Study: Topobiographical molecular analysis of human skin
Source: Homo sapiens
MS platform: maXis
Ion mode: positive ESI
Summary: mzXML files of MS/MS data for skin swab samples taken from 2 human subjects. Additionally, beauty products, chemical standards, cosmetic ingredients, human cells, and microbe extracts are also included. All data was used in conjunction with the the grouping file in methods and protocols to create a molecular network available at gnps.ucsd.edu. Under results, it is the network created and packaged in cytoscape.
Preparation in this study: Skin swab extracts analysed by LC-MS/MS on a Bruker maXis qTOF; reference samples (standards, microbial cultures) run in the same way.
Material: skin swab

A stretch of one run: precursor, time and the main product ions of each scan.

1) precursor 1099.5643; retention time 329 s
799.346 (100), 1095.503 (63), 477.264 (62), 221.133 (61), 919.408 (55), 619.283 (53), 1096.505 (50), 739.327 (48), 980.409 (46), 859.372 (44), 800.377 (40), 245.131 (39), 1039.438 (39), 135.080 (38)

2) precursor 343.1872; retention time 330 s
163.075 (100), 105.034 (32), 164.079 (26), 323.120 (13), 106.047 (9), 135.117 (7), 136.918 (7), 257.220 (6), 300.181 (6), 153.089 (6), 209.162 (6), 219.213 (6), 124.076 (5), 284.198 (5)

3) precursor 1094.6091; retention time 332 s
143.086 (100), 181.100 (96), 739.332 (88), 129.069 (79), 859.364 (78), 167.086 (72), 231.117 (69), 131.084 (66), 359.191 (66), 417.252 (58), 477.258 (58), 145.101 (57), 195.118 (57), 221.135 (57)

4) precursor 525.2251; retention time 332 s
149.100 (100), 365.141 (83), 523.315 (72), 159.113 (68), 265.176 (68), 491.299 (66), 253.169 (60), 262.116 (53), 123.048 (51), 231.174 (51), 469.301 (51), 118.080 (49), 193.124 (47), 261.099 (47)

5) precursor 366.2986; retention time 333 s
348.254 (100), 114.058 (63), 267.158 (55), 173.099 (43), 250.105 (43), 326.121 (42), 185.136 (38), 303.268 (38), 323.112 (38), 351.271 (38), 109.107 (37), 123.046 (37), 135.041 (37), 142.081 (37)

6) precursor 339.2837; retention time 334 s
337.104 (100), 299.165 (6), 107.085 (4), 317.173 (4), 263.205 (3), 291.186 (3), 323.294 (3), 333.175 (3), 318.177 (3), 133.086 (3), 207.114 (2), 207.208 (2), 247.170 (2), 263.111 (2)

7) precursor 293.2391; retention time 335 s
275.202 (100), 223.135 (72), 95.051 (58), 107.048 (49), 145.101 (38), 277.210 (38), 171.103 (35), 163.085 (32), 291.206 (31), 95.084 (30), 105.031 (30), 177.130 (30), 211.978 (30), 237.228 (30)

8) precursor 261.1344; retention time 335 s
259.281 (100), 167.106 (45), 258.280 (45), 231.076 (43), 125.101 (41), 221.086 (41), 131.082 (39), 133.098 (38), 181.049 (36), 207.139 (36), 250.051 (36), 259.115 (36), 121.098 (34), 147.118 (34)

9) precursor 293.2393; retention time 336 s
151.111 (100), 275.202 (33), 141.088 (21), 223.141 (21), 165.127 (19), 119.083 (18), 152.116 (18), 151.073 (18), 177.128 (17), 149.092 (16), 291.193 (15), 117.067 (13), 266.282 (13), 111.076 (12)

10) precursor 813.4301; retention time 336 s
251.178 (100), 513.260 (61), 252.184 (55), 157.100 (52), 131.087 (49), 155.081 (49), 732.354 (48), 195.113 (46), 633.278 (45), 753.317 (45), 119.085 (42), 453.230 (40), 130.074 (39), 513.229 (39)

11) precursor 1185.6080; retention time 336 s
1005.431 (100), 1065.453 (95), 945.414 (91), 885.384 (73), 765.346 (64), 1066.450 (55), 1006.422 (49), 1182.594 (48), 825.368 (46), 707.311 (45), 1067.469 (45), 145.105 (43), 1182.539 (43), 157.102 (42)

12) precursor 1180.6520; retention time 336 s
1065.450 (100), 645.303 (97), 705.325 (93), 765.343 (90), 1005.437 (85), 193.100 (83), 325.189 (76), 1126.474 (76), 383.238 (73), 123.081 (70), 131.085 (70), 443.254 (70), 945.420 (70), 95.090 (68)

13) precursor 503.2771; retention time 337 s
163.076 (100), 105.034 (34), 117.096 (23), 164.082 (17), 323.150 (15), 106.037 (14), 121.098 (14), 221.118 (13), 261.180 (13), 501.281 (10), 151.090 (10), 165.089 (9), 199.123 (9), 408.143 (9)

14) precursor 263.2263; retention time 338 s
261.111 (100), 139.110 (14), 133.101 (12), 245.105 (10), 199.095 (9), 173.078 (9), 151.107 (8), 165.128 (8), 245.214 (8), 95.064 (8), 207.133 (8), 244.209 (8), 183.069 (8), 201.067 (8)

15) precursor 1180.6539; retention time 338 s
1103.492 (100), 945.415 (82), 1065.446 (70), 144.090 (65), 285.161 (65), 444.266 (65), 1005.440 (65), 155.084 (64), 765.357 (62), 161.095 (61), 243.132 (61), 1125.488 (59), 159.114 (58), 145.100 (53)

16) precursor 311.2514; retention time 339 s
293.211 (100), 294.212 (14), 309.133 (11), 296.291 (8), 295.217 (8), 125.094 (7), 275.199 (7), 167.106 (6), 295.179 (6), 267.051 (5), 107.085 (5), 193.157 (5), 309.207 (5), 108.058 (5)

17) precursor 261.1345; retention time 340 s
259.163 (100), 243.163 (60), 209.041 (56), 259.096 (53), 259.201 (51), 140.076 (49), 244.141 (49), 117.002 (44), 187.151 (44), 221.186 (44), 259.121 (44), 105.027 (42), 245.187 (40)

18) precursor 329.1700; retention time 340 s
149.060 (100), 163.075 (33), 105.035 (22), 119.051 (18), 293.210 (16), 164.078 (12), 327.343 (7), 120.054 (7), 212.082 (6), 314.320 (6), 101.033 (6), 227.143 (6), 160.994 (6), 258.187 (6)

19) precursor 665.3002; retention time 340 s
351.122 (100), 337.106 (37), 352.123 (33), 353.130 (15), 291.193 (8), 173.094 (8), 338.107 (8), 222.113 (7), 417.089 (7), 109.104 (7), 305.124 (7), 510.912 (7), 651.394 (7), 270.831 (6)

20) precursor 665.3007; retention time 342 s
351.121 (100), 337.103 (94), 352.121 (16), 338.109 (11), 365.139 (7), 353.124 (5), 663.398 (5), 117.120 (5), 168.022 (5), 101.919 (4), 350.239 (4), 209.050 (4), 481.300 (4), 456.235 (4)

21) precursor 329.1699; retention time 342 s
149.060 (100), 163.075 (70), 119.048 (41), 105.032 (31), 91.053 (15), 164.080 (9), 229.083 (7), 156.906 (6), 237.216 (6), 92.058 (5), 106.037 (5), 120.052 (5), 182.107 (5), 281.176 (5)

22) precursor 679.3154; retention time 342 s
351.121 (100), 365.136 (55), 337.106 (22), 352.126 (17), 366.141 (12), 338.109 (9), 367.102 (7), 677.406 (4), 223.127 (4), 365.228 (4), 540.362 (4), 315.198 (4), 364.974 (4), 237.081 (4)

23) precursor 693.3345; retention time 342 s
365.135 (100), 351.121 (82), 366.139 (25), 352.119 (20), 135.081 (18), 353.080 (15), 381.110 (13), 211.128 (11), 299.128 (11), 337.106 (10), 365.190 (10), 487.361 (10), 349.205 (9), 368.149 (9)

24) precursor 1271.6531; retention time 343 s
1091.462 (100), 1152.493 (59), 1151.491 (53), 1211.510 (52), 1031.436 (47), 1092.472 (45), 851.386 (44), 1267.579 (38), 195.115 (33), 219.120 (33), 1212.500 (31), 971.439 (29), 589.308 (27), 167.084 (25)

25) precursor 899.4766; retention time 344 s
207.119 (100), 337.215 (70), 397.237 (69), 159.120 (68), 897.439 (67), 155.089 (54), 167.084 (52), 183.113 (49), 897.368 (49), 136.085 (46), 277.202 (45), 599.270 (45), 896.439 (43), 143.089 (39)

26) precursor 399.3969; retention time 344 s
296.294 (100), 297.300 (23), 298.299 (3), 299.334 (2), 229.116 (2), 250.058 (2), 116.072 (2), 131.087 (2), 139.077 (1), 187.045 (1), 196.079 (1), 207.143 (1), 291.107 (1), 110.102 (1)

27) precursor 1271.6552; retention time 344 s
1152.493 (100), 1151.487 (90), 1091.481 (83), 1212.508 (78), 1031.445 (71), 972.425 (62), 1092.463 (61), 1211.516 (54), 529.293 (41), 1269.589 (40), 971.422 (37), 1032.450 (36), 219.120 (35), 911.408 (35)

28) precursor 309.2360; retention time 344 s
193.123 (100), 293.213 (15), 194.125 (11), 291.199 (7), 135.077 (6), 123.045 (6), 205.198 (5), 105.038 (5), 181.124 (5), 256.112 (5), 261.135 (5), 292.216 (5), 275.283 (4), 290.208 (4)

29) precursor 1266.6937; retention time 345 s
1151.494 (100), 1211.509 (60), 1092.469 (48), 1091.477 (40), 218.109 (37), 167.085 (35), 971.418 (35), 219.116 (35), 972.433 (35), 117.069 (33), 171.120 (30), 173.094 (30), 470.278 (30), 205.103 (29)

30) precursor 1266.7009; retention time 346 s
1211.503 (100), 1151.493 (86), 157.101 (64), 469.273 (62), 95.049 (55), 129.069 (52), 889.416 (51), 428.273 (49), 487.281 (49), 361.218 (45), 409.247 (44), 529.292 (44), 1032.454 (41), 852.373 (39)

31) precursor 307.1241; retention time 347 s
291.194 (100), 163.075 (36), 153.091 (21), 165.091 (18), 105.032 (10), 125.099 (10), 245.191 (9), 273.184 (9), 292.194 (8), 263.198 (8), 109.029 (7), 107.085 (7), 305.207 (7), 205.155 (6)

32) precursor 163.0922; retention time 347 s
105.033 (100), 106.037 (14), 130.008 (6), 135.041 (6), 105.072 (5), 123.117 (5), 142.961 (5)

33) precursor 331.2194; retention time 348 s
149.060 (100), 105.034 (21), 150.060 (15), 289.156 (9), 127.041 (7), 145.099 (5), 215.183 (5), 257.176 (5), 297.178 (5), 311.071 (5), 219.180 (5), 325.156 (5), 185.076 (4), 163.080 (4)

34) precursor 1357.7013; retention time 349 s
1297.549 (100), 1298.554 (65), 1238.517 (59), 1353.628 (55), 1237.517 (52), 1118.489 (52), 1177.515 (46), 1299.552 (45), 1354.628 (44), 1057.464 (32), 1117.498 (30), 141.070 (29), 1178.503 (27), 1058.433 (25)

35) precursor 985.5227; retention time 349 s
982.491 (100), 133.099 (64), 247.142 (64), 505.257 (64), 117.067 (62), 233.133 (62), 423.251 (62), 195.112 (61), 805.360 (58), 143.086 (56), 141.069 (55), 197.130 (55), 747.329 (55), 303.206 (53)

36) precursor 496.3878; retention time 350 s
184.073 (100), 261.104 (31), 98.986 (29), 119.093 (29), 408.259 (29), 105.072 (27), 105.109 (27), 295.199 (27), 148.130 (26), 200.129 (26), 313.203 (26), 336.274 (26), 150.134 (25), 107.087 (24)

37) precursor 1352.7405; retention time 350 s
1237.531 (100), 1297.552 (92), 1177.497 (72), 192.093 (50), 1178.497 (50), 615.333 (49), 297.160 (37), 233.131 (35), 1117.476 (35), 1238.552 (33), 495.294 (32), 675.356 (32), 327.181 (31), 285.165 (30)

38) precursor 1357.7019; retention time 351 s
1237.523 (100), 1297.545 (83), 1298.548 (61), 1238.528 (53), 1177.507 (48), 1239.546 (45), 1299.567 (44), 1057.462 (43), 1178.499 (36), 1117.498 (36), 1354.628 (36), 220.120 (33), 1118.482 (33), 195.128 (33)

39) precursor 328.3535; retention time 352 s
310.308 (100), 280.299 (26), 149.059 (22), 311.310 (16), 266.282 (9), 292.298 (8), 312.313 (8), 313.188 (7), 189.115 (6), 209.127 (6), 293.310 (6), 135.120 (5), 139.115 (5), 252.115 (5)

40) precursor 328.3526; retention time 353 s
310.309 (100), 311.313 (29), 313.181 (16), 275.190 (13), 293.207 (11), 280.293 (9), 292.294 (9), 230.155 (8), 146.102 (8), 97.971 (8), 197.192 (7), 153.057 (7), 139.077 (7), 169.197 (7)

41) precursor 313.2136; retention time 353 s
149.060 (100), 105.033 (19), 167.070 (12), 193.153 (10), 310.317 (10), 106.035 (8), 155.108 (8), 295.176 (7), 157.107 (7), 185.082 (7), 257.198 (7), 241.291 (7), 276.240 (7), 280.077 (7)

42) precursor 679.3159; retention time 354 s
337.105 (100), 365.136 (80), 338.108 (18), 366.138 (12), 105.035 (7), 337.196 (7), 339.289 (5), 381.201 (5), 335.197 (4), 259.166 (4), 675.313 (4), 335.147 (4), 107.046 (4), 351.196 (3)

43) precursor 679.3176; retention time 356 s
337.105 (100), 365.136 (47), 366.140 (32), 338.106 (25), 339.108 (15), 367.144 (9), 581.362 (5), 245.136 (5), 145.099 (4), 381.152 (4), 501.740 (4), 335.212 (4), 579.368 (4), 356.160 (4)

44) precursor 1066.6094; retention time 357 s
989.461 (100), 329.224 (74), 117.071 (63), 275.184 (62), 711.341 (53), 181.099 (51), 231.137 (48), 143.085 (48), 389.246 (48), 131.088 (46), 223.155 (40), 199.148 (38), 591.308 (38), 891.400 (38)

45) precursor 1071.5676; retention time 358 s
651.312 (100), 389.245 (72), 390.248 (70), 832.378 (62), 1067.511 (60), 711.338 (55), 772.356 (54), 330.226 (53), 771.357 (47), 1011.439 (47), 990.474 (46), 245.131 (42), 157.105 (40), 449.270 (40)

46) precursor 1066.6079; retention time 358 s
119.084 (100), 193.103 (73), 990.458 (73), 205.099 (63), 222.139 (56), 143.083 (50), 274.168 (50), 771.361 (50), 991.466 (50), 121.098 (46), 153.069 (45), 207.115 (45), 249.162 (44), 261.167 (44)

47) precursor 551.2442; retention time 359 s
149.059 (100), 193.085 (30), 105.033 (28), 194.089 (10), 150.062 (7), 385.127 (7), 341.099 (5), 163.077 (5), 106.036 (3), 342.107 (3), 221.136 (3), 151.069 (3), 519.298 (2), 535.988 (2)

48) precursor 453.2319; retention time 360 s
233.186 (100), 165.092 (92), 295.074 (79), 434.202 (69), 141.111 (64), 265.172 (61), 209.115 (57), 445.284 (56), 277.205 (52), 178.115 (49), 189.045 (49), 341.200 (49), 303.140 (46), 387.745 (46)

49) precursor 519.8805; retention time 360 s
517.355 (100), 508.835 (37), 517.854 (24), 511.316 (19), 133.087 (18), 233.187 (18), 518.361 (18), 277.213 (17), 452.776 (15), 363.177 (13), 509.842 (12), 509.340 (11), 518.313 (11), 155.098 (10)

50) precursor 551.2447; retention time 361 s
149.060 (100), 193.084 (33), 105.033 (29), 342.105 (15), 150.064 (13), 341.102 (11), 194.089 (10), 163.076 (7), 385.130 (6), 191.139 (6), 548.362 (5), 195.136 (5), 296.085 (5), 354.134 (5)

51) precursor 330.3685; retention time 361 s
149.058 (100), 312.324 (44), 105.034 (25), 313.331 (18), 150.065 (10), 294.311 (9), 282.315 (8), 268.289 (7), 314.340 (7), 122.084 (6), 137.135 (6), 95.088 (6), 109.098 (6), 160.986 (6)

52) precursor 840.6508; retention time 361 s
233.192 (100), 824.536 (71), 823.536 (68), 163.113 (65), 277.212 (65), 824.579 (58), 322.247 (50), 761.728 (47), 134.091 (45), 122.108 (44), 529.353 (44), 150.104 (40), 318.124 (40), 400.271 (40)

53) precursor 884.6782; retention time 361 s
233.192 (100), 223.133 (40), 213.114 (37), 221.136 (37), 179.106 (35), 772.455 (35), 107.087 (34), 294.278 (34), 327.177 (34), 330.038 (34), 539.331 (34), 560.880 (34), 726.776 (34), 882.526 (34)

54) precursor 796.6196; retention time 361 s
233.188 (100), 779.509 (74), 234.185 (52), 780.511 (45), 123.077 (41), 429.854 (38), 620.335 (38), 780.525 (38), 163.116 (37), 620.255 (37), 147.078 (36), 149.100 (36), 207.119 (34), 277.208 (34)

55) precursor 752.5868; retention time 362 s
735.480 (100), 149.097 (78), 736.495 (71), 265.167 (69), 233.192 (67), 221.139 (65), 113.063 (63), 338.037 (59), 394.196 (59), 407.235 (57), 107.089 (55), 92.056 (51), 105.069 (49), 133.099 (49)

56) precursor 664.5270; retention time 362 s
365.135 (100), 647.431 (68), 133.087 (39), 233.189 (30), 648.438 (28), 265.163 (25), 366.135 (20), 396.869 (20), 193.125 (20), 455.339 (18), 121.064 (16), 266.174 (16), 649.449 (16), 147.082 (15)

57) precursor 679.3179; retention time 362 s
365.137 (100), 337.105 (42), 366.138 (42), 338.109 (21), 105.034 (15), 163.075 (14), 339.193 (13), 260.127 (11), 651.561 (10), 123.044 (9), 335.330 (8), 309.082 (8), 351.684 (8), 454.270 (8)

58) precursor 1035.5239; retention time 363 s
693.273 (100), 694.279 (41), 571.234 (17), 163.074 (16), 351.130 (15), 105.033 (14), 387.152 (12), 405.162 (11), 369.142 (11), 589.251 (10), 695.279 (9), 590.247 (8), 712.296 (7), 711.288 (6)

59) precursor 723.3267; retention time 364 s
381.109 (100), 382.113 (26), 383.109 (17), 163.077 (3), 453.224 (2), 379.151 (2), 384.111 (2), 397.805 (2), 143.066 (2), 149.134 (2), 448.706 (2), 209.134 (2), 111.080 (2), 301.968 (2)

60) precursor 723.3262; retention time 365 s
381.109 (100), 382.113 (25), 379.153 (13), 383.114 (11), 365.136 (6), 544.260 (4), 163.076 (4), 384.109 (3), 113.099 (3), 380.148 (3), 283.043 (3), 374.243 (3), 380.206 (3), 105.036 (3)
